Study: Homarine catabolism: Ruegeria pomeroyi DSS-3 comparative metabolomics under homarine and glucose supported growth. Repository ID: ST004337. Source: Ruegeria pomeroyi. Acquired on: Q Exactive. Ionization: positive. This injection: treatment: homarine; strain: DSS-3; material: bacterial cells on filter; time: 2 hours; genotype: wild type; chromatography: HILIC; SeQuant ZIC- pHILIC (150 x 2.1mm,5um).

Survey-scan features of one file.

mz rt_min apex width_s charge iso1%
603.0664 9.71 2.3e5 27 - -
555.0561 9.73 4.1e5 26 - -
393.0505 9.73 3.2e5 34 - -
287.0441 9.73 2.0e5 35 - -
715.0643 9.74 5.9e6 38 1 10
552.0604 9.74 7.5e5 32 - -
444.0568 9.74 6.2e5 37 - -
605.0635 9.74 3.7e5 28 - -
707.0762 9.76 8.5e5 37 1 11
712.0681 9.76 7.4e5 35 - -
448.0509 9.76 5.4e5 35 - -
660.0641 9.76 2.6e5 38 - -
340.0473 9.78 7.6e5 37 - -
391.0534 9.78 3.1e5 36 - -
662.0607 9.78 2.1e5 33 - -
554.0575 9.79 6.8e5 29 - -
338.0502 9.84 8.9e5 38 - -
551.0620 9.84 5.2e5 30 - -
285.0469 9.84 2.8e5 36 - -
606.0622 9.84 2.1e5 29 - -
143.0816 9.87 1.5e6 6 - -
92.0375 9.97 7.9e5 174 - -
102.1282 10.00 1.5e6 22 1 8
247.1289 10.00 2.1e5 11 1 13
143.0816 10.05 4.4e6 12 1 7
97.0765 10.05 3.9e5 13 1 6
247.0578 10.06 2.0e5 8 - -
83.0610 10.09 3.3e6 86 1 5
162.0761 10.11 6.8e7 8 1 7
144.0656 10.11 7.3e6 9 1 7
98.0605 10.11 6.4e6 8 1 5
116.0709 10.11 2.5e6 8 1 5
185.0921 10.11 2.2e5 9 - -
60.0582 10.11 2.1e5 58 - -
184.0581 10.12 2.6e5 6 - -
163.0733 10.12 2.6e5 7 - -
158.1541 10.14 4.7e5 27 1 11
206.0401 10.14 2.8e5 7 - -
114.0917 10.14 2.5e5 89 - -
118.0655 10.18 4.9e5 28 - -
